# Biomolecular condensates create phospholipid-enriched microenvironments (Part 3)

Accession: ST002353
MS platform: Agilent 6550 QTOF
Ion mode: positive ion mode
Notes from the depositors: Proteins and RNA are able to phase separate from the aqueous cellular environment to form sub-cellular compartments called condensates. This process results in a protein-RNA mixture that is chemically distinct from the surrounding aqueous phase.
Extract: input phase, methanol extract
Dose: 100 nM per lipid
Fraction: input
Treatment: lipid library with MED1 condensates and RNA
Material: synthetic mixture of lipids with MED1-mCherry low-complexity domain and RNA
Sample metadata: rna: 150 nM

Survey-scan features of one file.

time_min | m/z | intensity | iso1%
22.98 | 383.254 | 4.9e5 | -
22.98 | 283.202 | 1.7e5 | -
23.07 | 312.189 | 6.4e4 | -
23.13 | 226.152 | 6.4e4 | -
23.13 | 295.204 | 5.6e4 | -
23.20 | 225.148 | 4.2e5 | -
23.20 | 326.204 | 7.3e4 | -
23.22 | 235.168 | 1.2e5 | -
23.23 | 311.185 | 3.3e5 | -
23.27 | 313.983 | 9.4e4 | -
23.27 | 219.137 | 5.9e4 | -
23.28 | 164.127 | 7.1e4 | -
23.33 | 203.105 | 8.5e4 | -
23.35 | 294.206 | 2.5e5 | -
23.35 | 277.181 | 2.4e5 | -
23.35 | 310.202 | 1.1e5 | -
23.40 | 161.095 | 1.1e5 | -
23.41 | 170.128 | 1.1e5 | -
23.43 | 223.205 | 1.2e5 | -
23.55 | 118.085 | 7.0e4 | -
23.60 | 307.114 | 1.2e7 | -
23.60 | 322.132 | 1.6e5 | -
23.68 | 309.118 | 2.5e5 | 10
23.68 | 219.137 | 5.7e4 | -
23.71 | 174.075 | 5.7e4 | -
23.73 | 308.117 | 1.4e6 | -
23.73 | 292.113 | 1.0e5 | -
23.75 | 161.095 | 1.1e5 | -
23.80 | 321.130 | 1.3e6 | -
23.80 | 221.117 | 3.2e5 | -
23.80 | 170.128 | 1.1e5 | -
23.80 | 203.105 | 9.4e4 | -
23.81 | 225.148 | 4.1e5 | 16
23.81 | 294.205 | 2.4e5 | -
23.81 | 223.205 | 1.2e5 | 20
23.83 | 283.201 | 1.5e5 | 18
23.83 | 251.236 | 1.5e5 | 18
23.83 | 235.168 | 1.2e5 | -
23.83 | 309.205 | 8.5e4 | -
23.84 | 293.174 | 4.5e5 | 20
23.84 | 325.201 | 3.3e5 | -
23.84 | 237.111 | 1.7e5 | 16
23.84 | 237.221 | 8.9e4 | 20
23.86 | 277.180 | 2.4e5 | -
23.89 | 235.092 | 1.1e5 | -
24.03 | 322.131 | 1.6e5 | -
24.41 | 235.091 | 1.1e5 | -
24.47 | 365.165 | 3.1e5 | 17
24.47 | 235.168 | 1.3e5 | -
24.47 | 170.127 | 9.8e4 | -
24.47 | 226.151 | 6.7e4 | -
24.51 | 223.204 | 1.3e5 | -
24.56 | 293.097 | 1.3e6 | -
24.92 | 351.151 | 7.0e4 | -
25.10 | 316.081 | 9.7e4 | -
25.17 | 315.079 | 8.3e5 | -
25.23 | 237.111 | 1.8e5 | 16
25.28 | 329.095 | 2.4e6 | 11
25.35 | 222.119 | 5.9e4 | -
25.37 | 343.110 | 2.3e5 | 14
25.37 | 235.168 | 1.6e5 | -
25.40 | 278.183 | 6.0e4 | -
25.42 | 225.147 | 5.2e5 | 15
25.42 | 237.220 | 1.4e5 | -
25.42 | 209.189 | 5.6e4 | -
25.43 | 221.116 | 4.0e5 | -
25.43 | 203.105 | 1.3e5 | -
25.43 | 294.177 | 1.2e5 | -
25.43 | 219.136 | 6.3e4 | 18
25.45 | 277.180 | 3.1e5 | -
25.45 | 223.204 | 1.8e5 | -
25.45 | 309.204 | 1.0e5 | -
25.47 | 294.205 | 3.5e5 | -
25.47 | 251.236 | 2.1e5 | 19
25.47 | 312.188 | 7.0e4 | -
25.48 | 161.095 | 1.4e5 | 14
25.48 | 299.160 | 6.3e4 | -
25.53 | 370.240 | 1.5e5 | -
25.80 | 283.201 | 3.2e5 | 18
25.81 | 59.058 | 1.2e6 | 2
25.83 | 351.227 | 6.3e5 | 23
25.83 | 383.253 | 6.2e5 | 22
25.83 | 335.232 | 4.1e5 | 21
25.86 | 170.129 | 1.1e6 | 9
25.86 | 265.177 | 2.1e5 | 14
25.86 | 156.113 | 7.4e4 | -
25.86 | 315.135 | 7.2e4 | 15
25.86 | 111.091 | 6.3e4 | 9
25.88 | 331.052 | 1.8e5 | 12
25.88 | 102.126 | 1.3e5 | -
25.88 | 359.083 | 5.4e4 | 17
25.90 | 365.163 | 2.5e5 | 17
25.90 | 322.235 | 2.3e5 | -
25.90 | 338.230 | 2.1e5 | 22
25.90 | 46.062 | 1.8e5 | -
25.90 | 371.255 | 6.5e4 | -
25.91 | 345.067 | 3.1e5 | 14
25.91 | 356.239 | 9.2e4 | -
26.00 | 223.200 | 3.9e5 | 18
26.00 | 161.091 | 2.7e5 | -
